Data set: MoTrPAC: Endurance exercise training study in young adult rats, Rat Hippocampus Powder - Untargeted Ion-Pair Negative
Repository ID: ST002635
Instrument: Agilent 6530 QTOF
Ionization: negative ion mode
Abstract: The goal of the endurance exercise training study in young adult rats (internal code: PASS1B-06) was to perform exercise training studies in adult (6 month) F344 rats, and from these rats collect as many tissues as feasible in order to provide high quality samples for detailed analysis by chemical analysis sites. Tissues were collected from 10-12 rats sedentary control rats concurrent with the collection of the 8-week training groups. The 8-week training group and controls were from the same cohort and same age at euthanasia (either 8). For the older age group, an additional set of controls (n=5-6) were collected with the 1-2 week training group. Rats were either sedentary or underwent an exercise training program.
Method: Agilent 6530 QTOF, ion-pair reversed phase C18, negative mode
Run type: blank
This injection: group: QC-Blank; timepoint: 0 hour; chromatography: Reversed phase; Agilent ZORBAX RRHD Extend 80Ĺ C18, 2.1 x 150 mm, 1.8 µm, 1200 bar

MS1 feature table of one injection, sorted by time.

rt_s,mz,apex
852,554.276,1.3e3
852,900.006,1.2e3
852,305.010,1.1e3
852,916.998,1.0e3
852,395.132,1.0e3
852,161.908,9.8e2
852,894.995,9.7e2
852,592.997,9.0e2
852,811.009,7.7e2
853,1189.014,2.1e3
853,1137.012,2.1e3
853,1063.005,2.0e3
853,1132.021,2.0e3
853,1088.030,2.0e3
853,1112.021,2.0e3
853,1017.007,1.9e3
853,1029.002,1.9e3
853,1000.996,1.8e3
853,996.013,1.7e3
853,947.000,1.6e3
853,961.005,1.5e3
853,971.004,1.5e3
853,908.006,1.4e3
853,999.007,1.4e3
853,936.985,1.0e3
853,922.997,9.6e2
853,828.993,7.2e2
854,1174.010,2.1e3
854,1068.019,2.1e3
854,1074.008,2.0e3
854,1088.989,2.0e3
854,1025.004,1.8e3
854,984.984,1.8e3
854,1027.005,1.7e3
854,996.993,1.6e3
854,1019.005,1.6e3
854,940.006,1.5e3
854,974.005,1.4e3
854,940.990,1.4e3
854,956.988,1.3e3
854,944.986,1.2e3
854,307.987,1.1e3
854,493.313,7.7e2
855,1042.005,2.1e3
855,1098.021,2.0e3
855,1069.008,2.0e3
855,1011.001,2.0e3
855,1047.007,1.9e3
855,1182.012,1.8e3
855,987.008,1.7e3
855,973.015,1.7e3
855,989.004,1.6e3
855,902.005,1.5e3
855,415.341,1.5e3
855,390.296,1.2e3
855,912.007,1.1e3
855,635.992,1.0e3
855,826.987,9.6e2
855,886.999,9.5e2
855,873.009,9.1e2
855,871.005,8.3e2
855,866.012,8.0e2
856,1048.007,2.1e3
856,1039.006,2.1e3
856,1110.010,2.1e3
856,1079.005,2.0e3
856,1008.004,2.0e3
856,1066.020,2.0e3
856,1037.003,1.9e3
856,974.021,1.8e3
856,962.991,1.5e3
856,917.006,1.3e3
856,914.012,1.2e3
856,900.988,1.1e3
856,904.016,1.1e3
856,844.986,8.0e2
857,1090.025,2.1e3
857,1184.025,2.1e3
857,1022.019,2.1e3
857,954.017,1.9e3
857,1003.003,1.8e3
857,1014.015,1.8e3
857,1002.016,1.7e3
857,997.006,1.6e3
857,954.995,1.4e3
857,352.234,1.4e3
857,946.006,1.4e3
857,405.293,1.1e3
857,920.058,1.1e3
857,891.988,1.1e3
857,884.998,9.5e2
858,1010.011,2.1e3
858,1122.028,2.1e3
858,1118.016,2.1e3
858,1173.021,2.0e3
858,1000.018,2.0e3
858,1061.013,1.9e3
858,952.017,1.5e3
858,934.015,1.5e3
858,920.005,1.4e3
858,556.965,1.4e3
858,469.272,1.2e3
858,407.255,1.2e3
858,854.020,1.2e3
858,910.012,1.1e3
858,495.304,9.8e2
858,882.997,9.0e2
858,593.004,8.9e2
859,1160.035,2.0e3
859,1075.011,2.0e3
859,1185.013,1.8e3
859,1046.021,1.8e3
859,1031.006,1.6e3
859,541.381,1.3e3
859,894.015,1.2e3
859,896.977,1.2e3
859,904.000,1.1e3
859,914.991,9.4e2
859,880.992,8.6e2
860,998.010,2.1e3
860,1194.019,2.1e3
860,994.004,2.0e3
860,1012.012,2.0e3
860,1180.015,2.0e3
860,1128.023,2.0e3
860,954.008,1.8e3
860,966.006,1.7e3
860,966.995,1.6e3
860,948.008,1.5e3
860,985.000,1.5e3
860,910.980,1.4e3
860,944.003,1.4e3
860,928.000,1.4e3
860,958.992,1.3e3
860,988.015,1.3e3
860,511.002,1.3e3
860,942.997,1.2e3
860,408.255,8.9e2
861,1164.027,2.1e3
861,1110.026,2.0e3
861,494.318,2.0e3
861,1004.013,2.0e3
861,1016.018,2.0e3
861,995.995,2.0e3
861,1067.006,2.0e3
861,1044.019,1.9e3
861,1180.031,1.9e3
861,1006.015,1.9e3
861,992.019,1.8e3
861,1073.012,1.8e3
861,1023.009,1.8e3
861,1077.000,1.6e3
861,965.001,1.5e3
861,926.993,1.2e3
861,680.955,1.2e3
861,558.277,9.9e2
861,905.992,9.9e2
861,898.014,9.5e2
861,913.008,9.5e2
862,1076.019,2.1e3
862,1104.023,2.1e3
862,1174.014,2.1e3
862,1056.019,2.1e3
862,1126.021,2.1e3
862,986.008,2.0e3
862,1024.009,2.0e3
862,1100.022,2.0e3
862,690.015,2.0e3
862,605.040,2.0e3
862,1190.033,2.0e3
862,1094.028,1.9e3
862,1020.012,1.9e3
862,309.145,1.8e3
862,498.284,1.8e3
862,944.976,1.8e3
862,1018.018,1.7e3
862,934.006,1.7e3
862,347.141,1.7e3
862,976.017,1.6e3
862,1049.008,1.6e3
862,859.970,1.4e3
862,939.002,1.4e3
862,574.291,1.4e3
862,632.259,1.4e3
862,497.291,1.4e3
862,918.005,1.3e3
862,896.009,1.2e3
862,946.992,1.2e3
862,560.261,1.1e3
863,1026.009,2.1e3
863,1092.004,2.1e3
863,1150.010,2.0e3
863,1141.000,2.0e3
863,1038.993,2.0e3
863,750.382,1.9e3
863,485.265,1.9e3
863,995.003,1.7e3
863,402.284,1.7e3
863,942.009,1.6e3
863,950.992,1.6e3
